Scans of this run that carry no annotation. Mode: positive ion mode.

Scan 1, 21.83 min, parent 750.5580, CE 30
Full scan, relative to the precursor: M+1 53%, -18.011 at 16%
ProductMz    norm. int. %
88.1119      100

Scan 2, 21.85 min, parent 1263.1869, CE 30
ProductMz    norm. int. %
135.1168     100
248.2108     60
341.1179     61
675.9610     69

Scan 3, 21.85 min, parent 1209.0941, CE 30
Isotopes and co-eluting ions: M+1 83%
ProductMz    norm. int. %
207.0909     81
259.0950     84
437.1196     100

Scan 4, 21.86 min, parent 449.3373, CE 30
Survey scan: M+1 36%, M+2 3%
ProductMz    norm. int. %
50.0327      16
53.0091      16
59.0602      100
59.0829      16
113.9624     16
113.9740     19
118.1174     18
137.0602     17
148.8398     16
168.9564     21
170.1147     21
186.8822     16
201.0920     18
208.1495     17
212.7975     18
226.0438     17
235.8765     18
241.1385     16
257.2237     17
261.2100     17
325.1973     16
325.9388     16
341.2812     18
346.2967     17
376.9649     17
378.1470     16
387.3335     16
428.0315     17

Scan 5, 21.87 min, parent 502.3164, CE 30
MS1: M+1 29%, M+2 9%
ProductMz    norm. int. %
65.5116      19
70.7298      21
72.7022      23
80.5662      19
88.1118      100
101.0474     22
195.5939     19
219.4907     22
272.3531     22

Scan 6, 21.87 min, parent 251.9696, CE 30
ProductMz    norm. int. %
88.1120      26
102.1272     100
152.8067     15
223.9443     18

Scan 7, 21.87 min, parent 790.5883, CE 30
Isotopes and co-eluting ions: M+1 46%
ProductMz    norm. int. %
89.0597      100
133.0857     79
184.0734     46

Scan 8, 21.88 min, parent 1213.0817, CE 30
ProductMz    norm. int. %
141.8769     84
154.9940     93
397.0846     90
724.2570     88
1017.5456    100

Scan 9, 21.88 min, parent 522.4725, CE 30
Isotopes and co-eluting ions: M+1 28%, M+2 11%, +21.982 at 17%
ProductMz    norm. int. %
84.9740      42
88.1119      100
102.1278     90

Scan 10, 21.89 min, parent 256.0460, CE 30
ProductMz    norm. int. %
194.0094     100

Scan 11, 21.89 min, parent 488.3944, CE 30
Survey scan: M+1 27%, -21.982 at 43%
ProductMz    norm. int. %
88.1120      100
226.2247     34
233.7780     37
235.8207     37
398.0897     40

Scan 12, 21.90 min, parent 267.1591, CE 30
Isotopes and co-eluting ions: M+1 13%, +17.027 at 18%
ProductMz    norm. int. %
51.4700      100
59.4083      93
60.8120      75
65.9647      89
74.8598      99
104.6692     82
129.1059     100
164.5408     85

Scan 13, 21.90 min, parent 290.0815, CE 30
ProductMz    norm. int. %
138.9039     27
187.9778     100
205.9885     76
248.0335     27

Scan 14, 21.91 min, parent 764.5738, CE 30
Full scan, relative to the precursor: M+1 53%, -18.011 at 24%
ProductMz    norm. int. %
102.1276     100

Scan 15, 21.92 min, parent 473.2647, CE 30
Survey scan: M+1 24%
ProductMz    norm. int. %
56.9080      31
59.0604      100
75.0602      35
102.1281     54
304.1157     32
426.4918     29

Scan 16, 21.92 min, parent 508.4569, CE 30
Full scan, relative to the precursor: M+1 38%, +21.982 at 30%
ProductMz    norm. int. %
60.9779      24
88.1121      100
102.1270     25
106.0615     27
316.6955     22

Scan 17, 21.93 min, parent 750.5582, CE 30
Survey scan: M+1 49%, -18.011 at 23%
ProductMz    norm. int. %
88.1118      100

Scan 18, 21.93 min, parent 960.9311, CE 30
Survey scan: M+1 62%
ProductMz    norm. int. %
494.0414     81
661.6276     94
746.5702     100

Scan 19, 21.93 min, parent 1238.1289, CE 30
ProductMz    norm. int. %
147.1164     42
149.1314     50
325.2735     64
444.9144     28
575.5035     100
725.8516     36
1152.7886    34

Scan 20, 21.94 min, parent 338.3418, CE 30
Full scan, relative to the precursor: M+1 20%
ProductMz    norm. int. %
50.2664      19
71.1553      18
99.4076      19
132.6858     24
256.2638     26
338.3391     100

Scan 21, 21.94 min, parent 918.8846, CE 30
ProductMz    norm. int. %
240.8426     90
279.2594     79
605.5406     100
737.8002     92

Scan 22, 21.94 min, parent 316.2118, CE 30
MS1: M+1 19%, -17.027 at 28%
ProductMz    norm. int. %
76.9439      79
88.1119      87
125.0121     73
235.8883     86
316.2090     100

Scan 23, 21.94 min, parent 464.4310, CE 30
ProductMz    norm. int. %
55.7289      6
74.0963      100
88.1120      15
228.3226     6
444.2766     6

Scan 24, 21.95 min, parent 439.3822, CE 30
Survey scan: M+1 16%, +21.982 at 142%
ProductMz    norm. int. %
88.1129      81
89.0592      100
125.9572     87
133.0858     88
164.0074     79
185.2339     80
327.9137     78

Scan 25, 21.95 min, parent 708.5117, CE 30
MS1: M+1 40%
ProductMz    norm. int. %
495.2643     100
515.8416     42
528.3610     50
551.3342     72
607.3888     53
625.1345     51

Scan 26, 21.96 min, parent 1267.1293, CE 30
ProductMz    norm. int. %
176.1871     95
344.0809     100
394.4088     85
493.0691     90

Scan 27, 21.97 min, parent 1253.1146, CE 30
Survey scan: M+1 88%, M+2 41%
ProductMz    norm. int. %
135.1173     62
135.9987     46
149.1332     100
177.1616     48
348.7850     56
413.3777     49
589.5297     63
709.9164     44
871.0469     55

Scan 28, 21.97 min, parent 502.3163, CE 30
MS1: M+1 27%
ProductMz    norm. int. %
64.8874      15
66.9611      16
88.1119      100
104.8518     12

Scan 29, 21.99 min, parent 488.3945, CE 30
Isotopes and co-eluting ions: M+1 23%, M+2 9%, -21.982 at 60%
ProductMz    norm. int. %
54.7334      59
57.2803      48
88.1120      100
173.6125     57
194.0211     48
259.5650     59
340.0450     59
424.5739     55

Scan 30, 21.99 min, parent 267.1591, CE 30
ProductMz    norm. int. %
54.2578      96
62.8000      88
73.3407      91
94.1032      95
180.9578     100

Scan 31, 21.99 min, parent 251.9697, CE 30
ProductMz    norm. int. %
64.3858      16
67.0027      18
83.1987      15
89.6829      18
91.3449      20
102.1273     100

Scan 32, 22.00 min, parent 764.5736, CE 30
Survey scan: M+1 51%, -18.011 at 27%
ProductMz    norm. int. %
102.1275     100

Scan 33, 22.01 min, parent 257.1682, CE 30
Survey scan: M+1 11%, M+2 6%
ProductMz    norm. int. %
87.9249      8
175.0884     9
257.1674     100

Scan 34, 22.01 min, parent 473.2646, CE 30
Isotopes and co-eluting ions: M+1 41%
ProductMz    norm. int. %
51.4345      33
52.0881      30
59.0604      100
160.4122     30
317.9282     35
448.8591     31

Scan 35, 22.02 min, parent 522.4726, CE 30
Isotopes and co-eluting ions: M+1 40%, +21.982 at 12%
ProductMz    norm. int. %
63.2324      41
72.0663      45
88.1121      100
102.1272     60
112.3172     48
160.4675     56

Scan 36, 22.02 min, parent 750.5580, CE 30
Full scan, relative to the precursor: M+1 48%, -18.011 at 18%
ProductMz    norm. int. %
88.1119      100

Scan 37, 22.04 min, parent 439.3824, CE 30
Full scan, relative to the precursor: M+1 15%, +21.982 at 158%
ProductMz    norm. int. %
55.2071      65
59.2719      59
88.1120      69
94.7358      69
133.0854     100

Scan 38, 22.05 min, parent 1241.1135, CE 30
ProductMz    norm. int. %
134.1073     87
250.9933     92
307.8469     93
346.4246     100
510.5644     93
612.3840     94

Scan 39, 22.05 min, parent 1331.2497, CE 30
ProductMz    norm. int. %
166.5325     90
171.0607     84
224.0354     82
295.0760     100

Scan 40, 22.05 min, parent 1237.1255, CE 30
ProductMz    norm. int. %
131.1192     84
203.0545     78
294.9804     77
345.9073     80
412.2454     76
632.9828     92
1132.7627    100

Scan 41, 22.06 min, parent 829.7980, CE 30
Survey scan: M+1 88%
ProductMz    norm. int. %
151.9218     79
202.9859     76
206.8550     81
309.9214     82
433.0486     82
537.8534     100

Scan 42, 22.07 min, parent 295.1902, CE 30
ProductMz    norm. int. %
59.4226      89
74.5584      83
76.3248      79
81.3015      76
117.6383     84
121.2156     100
213.5156     87
245.1598     85
268.4868     94

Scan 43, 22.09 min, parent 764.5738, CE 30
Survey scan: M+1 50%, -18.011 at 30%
ProductMz    norm. int. %
102.1275     100

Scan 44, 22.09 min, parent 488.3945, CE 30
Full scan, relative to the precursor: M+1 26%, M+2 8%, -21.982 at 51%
ProductMz    norm. int. %
52.5333      70
74.4449      64
88.1121      100
155.9310     70
235.9064     62

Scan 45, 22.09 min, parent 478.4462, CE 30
ProductMz    norm. int. %
88.1119      100

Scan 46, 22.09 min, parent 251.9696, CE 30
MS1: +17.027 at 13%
ProductMz    norm. int. %
88.1125      21
102.1274     100
150.9189     21
238.7406     19

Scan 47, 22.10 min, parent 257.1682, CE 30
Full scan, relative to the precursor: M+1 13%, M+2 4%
ProductMz    norm. int. %
55.7219      9
56.8542      12
77.6144      9
86.7787      11
160.5763     10
175.0903     14
200.3973     10
257.1673     100

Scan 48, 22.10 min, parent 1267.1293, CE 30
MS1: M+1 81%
ProductMz    norm. int. %
149.1339     100
423.1157     78
557.6562     81
864.5565     84

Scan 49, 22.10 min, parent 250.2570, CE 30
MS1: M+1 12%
ProductMz    norm. int. %
118.1229     57
119.1261     45
132.1380     100
133.1416     89

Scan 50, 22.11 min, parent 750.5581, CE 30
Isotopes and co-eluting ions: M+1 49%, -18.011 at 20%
ProductMz    norm. int. %
88.1118      100

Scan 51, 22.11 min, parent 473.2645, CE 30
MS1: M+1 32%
ProductMz    norm. int. %
59.0602      100
71.0720      27
227.0513     24
425.9335     25
430.9784     26

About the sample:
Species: Caenorhabditis elegans
Mass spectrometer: Thermo Orbitrap ID-X Tribrid
Study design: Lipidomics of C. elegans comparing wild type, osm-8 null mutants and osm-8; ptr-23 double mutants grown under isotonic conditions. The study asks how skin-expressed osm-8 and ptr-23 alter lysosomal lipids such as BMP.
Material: whole worms (day 1 adults)
Medium: NGM plates with OP50, 51 mM NaCl
Method: positive mode lipidomics, C18
Time: day 1 adult
Genotype: osm-8(dr170) mutant
Study: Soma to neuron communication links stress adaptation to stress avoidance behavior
